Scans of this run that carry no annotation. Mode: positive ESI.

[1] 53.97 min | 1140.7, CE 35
mz <- c(1081.7, 1082.7, 1121.7, 1083.7, 1122.8, 1123.8, 1084.7, 1010.8, 1053.6, 1011.7, 1121.1, 1111.6, 1124.8, 1054.6)
intensity <- c(999, 561, 346, 241, 233, 93, 58, 39, 29, 29, 26, 22, 19, 18)

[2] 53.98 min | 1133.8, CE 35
mz <- c(1101.5, 1102.6, 1044.6, 1043.4, 1083.6, 665.3)
intensity <- c(999, 467, 24, 17, 16, 16)

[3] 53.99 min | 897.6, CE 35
mz <- c(767.6, 768.5, 826.3, 723.6, 701.4, 670.8, 738.3, 718.4, 313.0, 628.4, 501.5, 585.3, 737.4, 865.1)
intensity <- c(999, 968, 772, 665, 613, 599, 596, 569, 542, 525, 480, 444, 431, 405)

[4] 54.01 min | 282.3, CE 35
mz <- c(265.3, 247.3, 248.3, 266.3, 149.2, 163.2, 135.2, 212.3, 177.2, 151.3, 191.3, 111.1, 95.1, 97.1)
intensity <- c(999, 834, 161, 153, 96, 94, 75, 56, 55, 50, 48, 44, 44, 44)

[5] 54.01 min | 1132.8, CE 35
mz <- c(1101.4, 1043.4, 665.2, 1102.6, 892.5)
intensity <- c(999, 35, 27, 19, 15)

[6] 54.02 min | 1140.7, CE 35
mz <- c(1081.7, 1082.7, 1121.7, 1083.7, 1122.7, 1123.7, 1084.7, 1010.6, 1011.6, 1053.6, 1037.8, 1124.8, 1054.9, 1111.8)
intensity <- c(999, 549, 347, 222, 201, 105, 63, 47, 46, 36, 21, 21, 19, 16)

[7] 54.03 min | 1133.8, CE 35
mz <- c(1101.5, 1102.6, 1043.6, 665.4, 1083.6, 892.4, 1084.6, 1044.4)
intensity <- c(999, 522, 25, 24, 19, 18, 18, 12)

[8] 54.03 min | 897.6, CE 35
mz <- c(768.9, 574.5, 767.7, 879.5, 886.6, 654.9, 600.6, 639.5, 376.1, 756.8, 828.9, 769.7, 724.7, 627.4)
intensity <- c(999, 831, 796, 795, 769, 589, 487, 398, 338, 335, 325, 311, 298, 283)

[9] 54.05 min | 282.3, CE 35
mz <- c(265.3, 247.3, 248.3, 266.4, 149.2, 163.2, 135.2, 198.4, 95.2, 177.3, 184.2, 191.2, 109.2, 128.1)
intensity <- c(999, 895, 177, 163, 101, 89, 84, 62, 62, 60, 60, 60, 50, 47)

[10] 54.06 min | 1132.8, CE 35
mz <- c(1101.5, 665.3, 1043.5, 1102.6, 892.6)
intensity <- c(999, 34, 31, 23, 14)

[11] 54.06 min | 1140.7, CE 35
mz <- c(1081.7, 1082.7, 1121.8, 1122.7, 1083.7, 1123.7, 1084.7, 1124.8, 1010.6, 1054.6, 1053.7, 1111.8, 1011.6, 1112.7)
intensity <- c(999, 532, 405, 231, 212, 91, 65, 46, 42, 37, 32, 29, 23, 20)

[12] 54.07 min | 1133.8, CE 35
mz <- c(1101.5, 1102.6, 1044.5, 665.3, 1084.7, 1043.4, 1083.6)
intensity <- c(999, 430, 25, 20, 18, 15, 13)

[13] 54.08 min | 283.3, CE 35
mz <- c(265.2, 247.3, 248.3, 266.3, 149.1, 135.2, 163.2, 177.3, 184.2, 128.2, 212.3, 191.2, 198.3, 142.2)
intensity <- c(999, 816, 172, 155, 85, 75, 66, 61, 51, 51, 48, 48, 47, 42)

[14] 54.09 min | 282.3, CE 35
mz <- c(265.2, 247.3, 266.3, 248.4, 163.2, 149.2, 177.3, 135.2, 198.3, 95.1, 184.2, 109.2, 123.2, 191.2)
intensity <- c(999, 941, 202, 151, 106, 81, 80, 72, 63, 58, 56, 55, 54, 53)

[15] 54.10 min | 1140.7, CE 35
mz <- c(1081.7, 1082.8, 1121.7, 1083.7, 1122.7, 1123.8, 1084.9, 1010.6, 1053.7, 1124.6, 1111.8, 1012.6, 1112.8, 1011.5)
intensity <- c(999, 523, 392, 256, 227, 75, 60, 41, 39, 26, 24, 21, 21, 20)

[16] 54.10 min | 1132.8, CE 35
mz <- c(1101.4, 1043.5, 1102.6, 1083.7, 665.4, 892.5, 859.4)
intensity <- c(999, 68, 35, 34, 20, 16, 10)

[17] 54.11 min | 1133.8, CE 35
mz <- c(1101.5, 1102.5, 1043.5, 1044.6, 665.3, 666.5, 892.4, 1084.8)
intensity <- c(999, 507, 43, 31, 19, 17, 12, 11)

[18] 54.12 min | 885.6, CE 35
mz <- c(607.3, 547.3, 608.5, 548.4, 857.6, 579.5, 858.8, 825.8, 580.4, 827.9, 575.1, 474.3, 605.4, 549.4)
intensity <- c(999, 545, 266, 212, 140, 52, 52, 39, 28, 21, 20, 12, 10, 10)

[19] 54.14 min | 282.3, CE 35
mz <- c(265.2, 247.3, 248.3, 266.3, 149.2, 163.3, 135.2, 177.2, 198.3, 111.2, 95.2, 191.3, 151.2, 114.2)
intensity <- c(999, 887, 190, 171, 116, 101, 88, 67, 57, 54, 53, 51, 43, 41)

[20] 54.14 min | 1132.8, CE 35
mz <- c(1101.5, 1043.5, 665.4, 1083.8, 1102.5, 892.3, 1044.4)
intensity <- c(999, 58, 31, 24, 22, 12, 11)

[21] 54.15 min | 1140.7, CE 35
mz <- c(1081.7, 1082.7, 1121.8, 1083.7, 1122.7, 1084.7, 1123.8, 1111.7, 1010.5, 1053.7, 879.7, 1011.7, 914.6, 1124.8)
intensity <- c(999, 660, 442, 242, 239, 73, 69, 45, 42, 35, 20, 20, 19, 18)

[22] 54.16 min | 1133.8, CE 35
mz <- c(1101.5, 1102.5, 1043.5, 1044.5, 665.5)
intensity <- c(999, 368, 29, 15, 12)

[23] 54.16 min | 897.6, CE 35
mz <- c(829.6, 756.0, 699.6, 768.5, 783.7, 477.0, 669.7, 575.3, 767.8, 658.4, 811.6, 559.6, 744.9, 421.0)
intensity <- c(999, 836, 489, 476, 434, 413, 314, 309, 296, 284, 245, 238, 196, 165)

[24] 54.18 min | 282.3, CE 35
mz <- c(265.3, 247.3, 248.3, 266.4, 149.2, 163.3, 135.2, 177.2, 198.4, 109.2, 191.2, 95.1, 111.2, 170.2)
intensity <- c(999, 760, 156, 144, 88, 74, 70, 58, 54, 53, 50, 46, 43, 42)

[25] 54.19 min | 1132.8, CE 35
mz <- c(1101.4, 1043.5, 892.5, 665.2, 1083.6, 1102.1)
intensity <- c(999, 50, 29, 27, 14, 11)

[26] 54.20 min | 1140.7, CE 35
mz <- c(1081.7, 1082.7, 1121.7, 1083.8, 1122.7, 1123.7, 1084.7, 1010.6, 1053.5, 1124.7, 1011.6, 1111.7, 1054.5, 1055.7)
intensity <- c(999, 563, 362, 202, 192, 113, 57, 50, 39, 31, 27, 26, 19, 18)

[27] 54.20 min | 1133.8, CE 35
mz <- c(1101.5, 1102.5, 1043.5, 892.5, 1083.5, 665.4, 1044.5)
intensity <- c(999, 546, 25, 24, 18, 16, 14)

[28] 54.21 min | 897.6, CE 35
mz <- c(767.6, 829.3, 768.8, 631.5, 823.3, 432.3, 760.6, 786.4, 453.3, 429.5, 379.9, 714.2, 575.3, 863.1)
intensity <- c(999, 518, 289, 211, 195, 187, 161, 158, 156, 142, 140, 134, 125, 117)

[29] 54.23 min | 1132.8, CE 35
mz <- c(1101.5, 665.3, 1043.4, 892.3, 1083.5, 1102.4)
intensity <- c(999, 43, 39, 34, 29, 25)

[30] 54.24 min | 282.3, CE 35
mz <- c(265.3, 247.3, 248.3, 266.2, 163.2, 149.2, 177.3, 135.2, 109.2, 97.2, 123.2, 191.3, 95.2, 142.2)
intensity <- c(999, 900, 204, 187, 96, 87, 67, 65, 64, 52, 51, 50, 49, 48)

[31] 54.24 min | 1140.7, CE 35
mz <- c(1081.7, 1082.7, 1121.7, 1083.7, 1122.7, 1123.7, 1010.6, 1054.8, 1084.7, 1053.7, 1124.8, 1112.8, 914.5, 1011.7)
intensity <- c(999, 509, 373, 226, 205, 90, 54, 48, 42, 37, 31, 30, 28, 26)

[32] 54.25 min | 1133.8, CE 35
mz <- c(1101.6, 1102.6, 1043.4, 1084.6, 1044.5, 665.1, 1083.6)
intensity <- c(999, 468, 22, 14, 13, 11, 10)

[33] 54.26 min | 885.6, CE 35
mz <- c(607.3, 547.3, 608.3, 548.4, 857.7, 579.3, 858.6, 825.7, 575.4, 826.7, 580.2, 473.5, 827.9, 576.5)
intensity <- c(999, 592, 365, 183, 139, 75, 72, 37, 32, 18, 17, 16, 14, 13)

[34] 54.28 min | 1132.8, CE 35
mz <- c(1101.6, 1101.0, 1043.5, 665.5, 1083.5, 1084.2, 859.5, 892.7)
intensity <- c(999, 174, 53, 29, 17, 13, 11, 11)

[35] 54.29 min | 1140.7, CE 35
mz <- c(1081.7, 1082.7, 1121.7, 1122.7, 1083.7, 1123.7, 1084.5, 1053.7, 1010.6, 1055.1, 1111.9, 1011.7, 1124.8, 982.9)
intensity <- c(999, 525, 363, 219, 201, 99, 66, 54, 36, 31, 26, 25, 21, 20)

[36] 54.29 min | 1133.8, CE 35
mz <- c(1101.5, 1102.6, 1044.6, 1043.5, 665.5, 892.5, 1083.6)
intensity <- c(999, 466, 38, 28, 28, 15, 13)

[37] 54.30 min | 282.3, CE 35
mz <- c(265.3, 247.3, 266.3, 248.3, 149.2, 163.2, 135.1, 177.2, 184.2, 198.3, 137.2, 123.1, 95.1, 109.2)
intensity <- c(999, 855, 184, 167, 108, 104, 73, 66, 65, 62, 54, 54, 53, 48)

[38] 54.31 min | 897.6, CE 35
mz <- c(724.5, 877.4, 433.4, 797.4, 472.3, 814.9, 767.5, 812.8, 599.5, 829.3, 747.7, 726.9, 781.6, 768.4)
intensity <- c(999, 803, 618, 534, 511, 486, 483, 459, 393, 324, 316, 307, 301, 282)

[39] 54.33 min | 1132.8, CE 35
mz <- c(1101.5, 1043.6, 665.4, 1083.5, 892.4, 1102.4)
intensity <- c(999, 51, 26, 21, 13, 12)

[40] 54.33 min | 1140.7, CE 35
mz <- c(1081.7, 1082.7, 1121.7, 1122.7, 1083.7, 1123.7, 1084.7, 1124.8, 1011.7, 1010.6, 1112.7, 1111.6, 914.7, 1053.8)
intensity <- c(999, 573, 406, 213, 212, 103, 74, 46, 43, 41, 34, 24, 23, 20)

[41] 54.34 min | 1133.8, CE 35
mz <- c(1101.5, 1102.6, 665.5, 1043.4, 892.3, 1044.3, 1083.8, 893.4, 666.3, 1084.7)
intensity <- c(999, 549, 33, 29, 20, 19, 13, 12, 12, 10)

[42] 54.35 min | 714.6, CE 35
mz <- c(696.4, 534.5, 697.4, 571.6, 573.4, 516.5, 552.3, 443.2, 319.2, 262.3, 621.5)
intensity <- c(999, 162, 54, 31, 28, 23, 19, 13, 12, 12, 11)

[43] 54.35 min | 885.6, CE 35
mz <- c(607.3, 547.3, 608.4, 548.5, 857.7, 858.8, 579.5, 575.3, 826.8, 580.4, 825.7, 827.9, 549.5, 533.6)
intensity <- c(999, 697, 320, 200, 117, 99, 59, 50, 29, 29, 28, 16, 13, 12)

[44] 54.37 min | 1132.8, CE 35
mz <- c(1101.5, 1043.4, 665.4, 1102.3, 1083.7, 892.6)
intensity <- c(999, 46, 37, 35, 18, 10)

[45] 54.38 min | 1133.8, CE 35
mz <- c(1101.5, 1102.5, 1043.6, 665.5, 1044.5, 892.5)
intensity <- c(999, 472, 29, 20, 14, 11)

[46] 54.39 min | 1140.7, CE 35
mz <- c(1081.7, 1082.7, 1121.7, 1122.7, 1083.7, 1123.7, 1010.6, 1084.9, 1111.7, 1054.7, 1112.8, 1011.6, 879.5, 1124.7)
intensity <- c(999, 547, 349, 231, 199, 77, 38, 38, 34, 23, 20, 19, 15, 14)

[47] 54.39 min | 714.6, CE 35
mz <- c(696.3, 534.5, 697.3, 516.6, 552.2, 573.6, 571.6)
intensity <- c(999, 185, 48, 28, 21, 15, 12)

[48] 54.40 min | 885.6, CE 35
mz <- c(607.3, 547.3, 608.5, 548.5, 857.6, 858.6, 825.8, 579.3, 575.2, 580.3, 826.9, 605.3, 569.4)
intensity <- c(999, 656, 252, 234, 137, 88, 70, 60, 33, 21, 20, 13, 12)

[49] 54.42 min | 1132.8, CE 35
mz <- c(1101.5, 1043.4, 665.4, 1102.4, 1083.7, 892.4)
intensity <- c(999, 48, 32, 25, 23, 23)

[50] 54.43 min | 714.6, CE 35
mz <- c(696.4, 534.4, 516.4, 552.0, 697.4, 571.2, 262.4, 663.6)
intensity <- c(999, 145, 34, 34, 31, 13, 12, 10)

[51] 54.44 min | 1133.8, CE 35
mz <- c(1101.5, 1102.5, 1043.6, 1044.5, 665.3, 893.1, 892.4)
intensity <- c(999, 417, 49, 18, 17, 11, 11)

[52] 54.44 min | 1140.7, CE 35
mz <- c(1081.6, 1082.7, 1121.7, 1083.7, 1122.8, 1123.8, 1084.8, 1010.7, 1011.7, 1053.7, 1124.8, 1054.8, 1111.9, 1012.7)
intensity <- c(999, 619, 384, 249, 221, 71, 70, 44, 36, 26, 25, 24, 21, 18)

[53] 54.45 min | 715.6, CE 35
mz <- c(696.4, 697.4, 534.4, 535.6, 552.2, 573.5, 516.5, 553.4, 517.7, 317.4)
intensity <- c(999, 454, 214, 47, 47, 36, 17, 13, 11, 11)

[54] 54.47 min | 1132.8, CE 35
mz <- c(1101.5, 1043.5, 1102.6, 1083.7, 665.5)
intensity <- c(999, 38, 24, 14, 12)

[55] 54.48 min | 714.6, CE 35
mz <- c(696.4, 534.5, 697.4, 516.5, 573.5, 552.3)
intensity <- c(999, 173, 36, 26, 19, 18)

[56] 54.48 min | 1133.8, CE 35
mz <- c(1101.5, 1102.5, 1043.5, 665.3, 1084.8, 1044.4, 666.4)
intensity <- c(999, 459, 40, 27, 22, 18, 16)

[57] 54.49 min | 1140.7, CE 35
mz <- c(1081.7, 1082.7, 1121.7, 1122.7, 1083.7, 1123.7, 1084.7, 1010.7, 1053.7, 1111.8, 1054.6, 1012.8, 1124.6, 914.6)
intensity <- c(999, 555, 376, 270, 202, 81, 66, 63, 42, 24, 23, 17, 17, 16)

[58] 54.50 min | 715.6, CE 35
mz <- c(696.4, 697.4, 534.4, 535.4, 573.5, 552.1, 516.5, 698.4)
intensity <- c(999, 395, 192, 57, 42, 37, 15, 12)

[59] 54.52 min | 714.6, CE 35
mz <- c(696.4, 534.5, 697.4, 552.1, 516.6)
intensity <- c(999, 193, 39, 35, 33)

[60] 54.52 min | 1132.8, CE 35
mz <- c(1101.4, 1043.4, 665.4, 892.4, 1083.7, 1102.6)
intensity <- c(999, 46, 33, 21, 18, 17)

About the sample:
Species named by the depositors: Solanum melongena
Instrument: LTQ-FT (Thermo Fisher Scientific)
This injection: organism: Solanum melongena; cultivar: Senryounigou; tissue: peel of fruit
Title: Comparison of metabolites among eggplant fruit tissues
